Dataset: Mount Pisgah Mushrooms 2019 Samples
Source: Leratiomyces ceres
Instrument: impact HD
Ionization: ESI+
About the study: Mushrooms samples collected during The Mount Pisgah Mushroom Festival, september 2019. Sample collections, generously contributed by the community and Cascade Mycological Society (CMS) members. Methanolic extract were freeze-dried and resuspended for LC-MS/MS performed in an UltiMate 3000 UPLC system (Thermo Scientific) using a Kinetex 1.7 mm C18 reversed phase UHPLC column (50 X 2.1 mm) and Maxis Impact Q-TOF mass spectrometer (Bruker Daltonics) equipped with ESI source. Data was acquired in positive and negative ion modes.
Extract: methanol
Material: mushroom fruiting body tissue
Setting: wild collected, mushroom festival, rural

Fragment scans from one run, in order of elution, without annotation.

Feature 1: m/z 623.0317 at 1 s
623.0320 100
540.0034 93
477.9844 33
558.0150 29
475.9879 21
393.9627 20
455.9830 18
413.9678 16
415.9652 14
331.9435 12
541.0059 10
351.9495 8
289.9286 6
457.9796 5

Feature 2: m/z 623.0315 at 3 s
623.0316 100
540.0037 82
477.9857 29
558.0142 21
475.9893 16
393.9619 14
455.9834 13
413.9701 10
415.9660 10
541.0069 9
331.9426 8
351.9496 7
289.9292 5
395.9597 5

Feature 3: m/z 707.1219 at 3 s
86.0664 100
644.0132 43
622.0250 28
87.0695 15
602.0192 8
566.7675 5
677.9966 5
645.0203 5

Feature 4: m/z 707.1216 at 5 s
86.0661 100
644.0120 43
622.0267 31
645.0131 11
84.0508 6
87.0681 5
602.0107 5

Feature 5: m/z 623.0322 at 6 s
623.0316 100
540.0031 91
477.9850 32
558.0146 28
475.9887 17
393.9638 16
455.9811 15
413.9701 12
415.9649 12
331.9422 11
541.0046 8
351.9516 6
457.9768 5
289.9294 5

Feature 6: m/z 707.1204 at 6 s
86.0662 100
644.0104 63
622.0302 34
645.0168 13
87.0698 6
84.0516 5
572.0231 5
623.0442 5

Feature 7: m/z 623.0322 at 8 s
623.0306 100
540.0031 85
477.9845 32
558.0139 31
475.9892 18
455.9816 17
393.9625 14
413.9702 12
415.9666 11
541.0050 10
331.9428 9
351.9498 7
289.9329 6
457.9727 5

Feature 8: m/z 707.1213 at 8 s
86.0659 100
644.0112 51
622.0231 34
645.0167 18
84.0508 7
87.0651 7
602.0256 7
623.0392 5
134.9790 4

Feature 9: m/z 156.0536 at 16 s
110.0432 100
83.0296 56
93.0151 47
82.0214 18
81.0142 12
95.0309 8
111.0471 5

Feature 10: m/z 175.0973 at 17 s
70.0324 100
130.0722 18
116.0432 11
175.0965 8
158.0688 5
84.0502 4
72.0479 4

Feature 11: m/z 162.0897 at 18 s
162.0896 100
102.0625 94
103.0104 80
84.9981 58
60.0460 6
104.0137 5
103.0650 5

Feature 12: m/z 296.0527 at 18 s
104.0784 100
116.0425 56
161.9726 47
117.9777 24
70.0323 24
242.0860 24
260.0987 24
130.0232 21
72.0484 19
236.9735 17
118.0580 17
144.0411 17
259.1160 17
86.0662 16

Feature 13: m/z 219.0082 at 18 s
104.0788 100
84.0496 52
84.0148 25
70.0326 19
130.0230 17
158.0582 12
130.0613 12
116.0436 10
140.0482 10
87.0141 8
102.0271 7
142.0627 6
156.0752 6
96.9976 6

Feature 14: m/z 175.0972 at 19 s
70.0323 100
130.0716 19
116.0434 11
175.0978 5

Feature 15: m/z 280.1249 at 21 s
216.1046 100
244.1018 35
198.0931 35
262.1133 26
150.0542 17
161.0453 14
84.0499 13
133.0061 13
150.0349 10
217.1077 10
112.0121 10
96.9989 9
114.0640 9
130.0602 8

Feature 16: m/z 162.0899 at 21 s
162.0891 100
103.0105 63
102.0627 55
84.9977 47
98.0327 16
84.0139 14
79.0227 10
81.0389 9
70.0314 8
98.0653 8
86.0304 7
100.0480 6
109.0380 6
93.0181 5

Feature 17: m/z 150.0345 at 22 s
135.0052 100
110.0071 43
84.0142 26
60.9781 20
133.0043 9
104.0247 8
73.9920 7
128.0193 5
136.0069 5
86.9961 5
102.0269 5
79.9925 5
103.0250 5
107.0065 4

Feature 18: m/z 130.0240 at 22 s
86.0657 100
84.0139 25
69.0365 17
84.0502 11
70.0325 8
87.0696 5

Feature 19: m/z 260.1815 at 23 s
86.0657 100
84.0498 95
132.0762 52
130.0239 30
124.9730 16
84.0138 14
112.0227 12
104.0785 11
184.0523 11
87.0694 7
147.0524 7
130.0610 7
129.0771 6
147.0887 6

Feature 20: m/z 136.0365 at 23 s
119.0083 100
136.0368 43
91.9947 18
77.0070 10
103.0255 9
94.0102 9
110.0078 8
120.0120 7
91.0236 7
105.0166 5
121.0381 4

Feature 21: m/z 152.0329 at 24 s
135.0047 100
110.0069 34
152.0325 20
107.0082 9
136.0093 7
128.0198 4
82.0087 4

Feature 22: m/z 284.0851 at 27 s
152.0330 100
135.0043 14
153.0174 11

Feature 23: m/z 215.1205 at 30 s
138.0778 100
116.0435 89
182.0706 86
72.0483 73
70.0322 63
121.0497 53
139.0823 21
168.0910 19
154.0712 18
86.0658 17
183.0739 14
95.0321 10
84.0497 10
110.0442 10

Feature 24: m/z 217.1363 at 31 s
72.0483 100
116.0437 45
70.0324 33
117.0467 9
183.0736 8
86.0671 6
112.0843 6
138.0773 5
84.0510 5
71.0359 4
170.0432 4

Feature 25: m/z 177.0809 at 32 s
160.0528 100
132.0187 99
132.0547 62
142.0407 46
130.0390 36
115.0270 32
117.0301 30
140.0244 15
118.0375 12
104.0209 10
148.0516 8
133.0222 7
131.0434 6
116.0298 6

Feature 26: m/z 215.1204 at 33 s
116.0431 100
70.0322 38
72.0493 30
138.0771 25
182.0719 22
86.0652 21
121.0494 16
154.0629 11
84.0494 8
168.0911 7
84.9293 6
117.0481 6
108.0206 6
144.0577 5

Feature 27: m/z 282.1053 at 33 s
136.0369 100
120.0540 82
152.0333 32
137.0200 10
150.0540 10
103.0252 8
137.0383 7
110.0439 6
121.0563 6
70.0310 4

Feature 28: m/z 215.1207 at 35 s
116.0425 100
72.0473 58
70.0320 49
117.0466 14
138.0765 13
86.0663 13
84.0498 11
84.9292 10
110.0392 8
168.0923 8
121.0472 7
172.1094 7
182.0696 6
94.0332 6

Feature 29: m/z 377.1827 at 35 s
216.1047 100
150.0677 35
198.0941 31
295.1519 23
341.1609 23
293.1358 20
201.1029 11
180.0813 9
156.0787 9
217.1089 8
116.0446 8
296.1546 7
343.1705 6
359.1672 6

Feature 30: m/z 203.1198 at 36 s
86.0659 100
158.0961 32
132.0763 24
98.0667 13
116.0456 9
84.0139 8
69.0378 8
110.0391 7
105.0406 6
81.0411 6
114.0312 6
182.9824 5
150.9568 5
156.0726 5

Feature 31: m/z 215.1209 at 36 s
116.0434 100
70.0323 37
72.0479 20
160.9893 10
84.9285 9
84.0509 6
129.0767 6
215.1178 5
120.0556 5
136.0380 4

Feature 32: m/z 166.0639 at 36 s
120.0542 100
103.0256 86
84.9297 14
121.0576 11
105.0154 10
77.0070 9
79.0229 9
91.0252 9
93.0390 8
105.0416 4
95.0194 4

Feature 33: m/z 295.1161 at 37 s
120.0544 100
103.0252 11
121.0563 11
130.0230 5
110.0437 5
84.0487 4
148.0357 4

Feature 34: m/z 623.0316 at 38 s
623.0320 100
540.0027 84
477.9850 33
558.0142 26
475.9876 20
455.9812 17
393.9607 16
415.9659 13
413.9691 12
331.9415 10
541.0060 7
351.9503 7
289.9297 6
457.9760 6

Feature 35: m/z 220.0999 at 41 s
120.0538 100
103.0256 23
124.0489 19
97.9946 19
184.0741 8
90.0234 7
202.0884 6
93.0400 5
95.0203 5
69.9955 5
142.0633 5

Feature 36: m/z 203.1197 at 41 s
86.0657 100
132.0767 38
87.0687 11

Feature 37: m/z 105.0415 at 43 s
77.0066 100
103.0253 44
95.0206 27
78.0110 25
79.0232 21
105.0401 14
96.0235 7
89.0074 5

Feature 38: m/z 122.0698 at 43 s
105.0414 100
103.0255 72
77.0069 56
79.0228 43
105.0163 42
95.0196 19
106.0445 15
104.0296 8
78.0107 5

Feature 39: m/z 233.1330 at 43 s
84.9978 100
231.0799 29
74.0286 19
86.0645 19
105.0418 18
132.0753 14
144.0793 10
120.0550 8
137.0334 8
173.0597 7
138.0385 7
91.0231 5
92.0289 5
86.0024 5

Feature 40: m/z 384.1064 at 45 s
252.0566 100
162.0545 23
234.0460 17
192.0311 16
188.0359 16
136.0365 15
253.0591 12
206.0483 11

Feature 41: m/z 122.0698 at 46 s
105.0415 100
103.0255 73
77.0067 61
79.0227 36
105.0164 36
95.0192 18
106.0448 11
104.0290 9
78.0110 5

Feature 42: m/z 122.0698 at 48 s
105.0416 100
103.0256 67
77.0069 63
79.0228 41
105.0163 36
95.0196 16
106.0449 12
104.0295 8

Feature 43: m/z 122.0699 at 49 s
105.0414 100
103.0253 68
77.0067 62
105.0163 46
79.0227 38
95.0189 20
106.0449 12
104.0294 12
78.0105 6
80.0253 6
106.0190 4

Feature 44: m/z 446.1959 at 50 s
266.1234 100
248.1113 26
267.1269 19
428.1842 11
105.0419 11
134.0703 6
410.1755 4
249.1147 4

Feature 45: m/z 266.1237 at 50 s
105.0411 100
266.1240 16
134.0706 12
248.1121 10
136.0380 9
106.0451 6
103.0258 5

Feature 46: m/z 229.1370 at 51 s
116.0437 100
70.0328 97
86.0652 83
84.9971 56
137.0343 8
166.0458 5
117.0452 5
119.0226 5
110.0379 5
141.0151 5
71.0343 4
173.0620 4

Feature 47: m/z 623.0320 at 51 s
623.0313 100
540.0037 83
477.9836 31
558.0148 27
455.9809 16
393.9613 15
475.9879 15
415.9658 10
413.9680 10
541.0051 9
331.9412 7
351.9488 7
457.9748 6
353.9470 5

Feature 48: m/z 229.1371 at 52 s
116.0435 100
70.0326 92
86.0662 57
84.9979 10
69.0384 10
117.0459 8
110.0431 5
160.9941 5
167.0395 4

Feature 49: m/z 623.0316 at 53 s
623.0316 100
540.0034 93
477.9854 30
558.0151 29
475.9894 19
393.9633 18
455.9828 16
415.9644 13
413.9695 11
541.0056 10
331.9448 9
351.9482 6
457.9808 6
395.9583 5

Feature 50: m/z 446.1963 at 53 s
266.1232 100
248.1122 31
267.1273 16
428.1816 12
105.0414 9
134.0697 8
169.1105 6
145.0266 5

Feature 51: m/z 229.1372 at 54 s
116.0432 100
86.0658 65
70.0326 53
69.0375 11

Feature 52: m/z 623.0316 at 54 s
623.0311 100
540.0037 90
477.9843 41
558.0136 27
475.9886 23
455.9819 17
393.9614 17
415.9650 12
413.9685 10
541.0060 10
289.9292 7
331.9426 7
351.9489 6
353.9461 4

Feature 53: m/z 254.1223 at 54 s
105.0414 100
236.1109 39
120.0538 16
103.0256 7
218.0990 6
106.0455 6
237.1131 5
176.0858 4

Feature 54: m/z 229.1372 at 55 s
116.0435 100
86.0656 83
70.0319 48
72.0476 17
87.0681 7
69.0385 6
84.0504 5

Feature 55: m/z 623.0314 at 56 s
623.0327 100
540.0044 80
558.0138 30
477.9832 27
393.9633 18
475.9874 15
455.9813 11
331.9425 10
413.9701 10
415.9640 10
541.0054 10
289.9294 6
351.9523 6
457.9788 4

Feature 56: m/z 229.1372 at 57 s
116.0433 100
86.0658 79
70.0322 33
72.0489 17
69.0377 7

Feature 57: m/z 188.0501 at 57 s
118.0380 100
143.0483 57
146.0369 31
115.0271 29
142.0415 28
144.0551 24
91.0235 17
117.0301 17
170.0367 16
155.0379 7
116.0318 6
147.0373 4
119.0411 4

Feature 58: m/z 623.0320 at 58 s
623.0316 100
540.0031 82
558.0140 27
477.9845 26
475.9890 15
393.9619 15
455.9813 13
413.9705 12
415.9653 10
331.9411 9
541.0093 7
351.9516 6
457.9775 5

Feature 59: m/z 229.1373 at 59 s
116.0432 100
86.0659 69
70.0325 35
72.0482 11
84.0130 11
117.0456 5
69.0370 4
84.0499 4
118.0604 4

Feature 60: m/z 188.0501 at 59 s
118.0382 100
143.0489 87
144.0560 50
115.0266 43
146.0353 35
91.0255 29
170.0394 27
142.0394 20
117.0382 18
119.0407 13
116.0327 7
155.0350 6
145.9901 5
140.0215 5
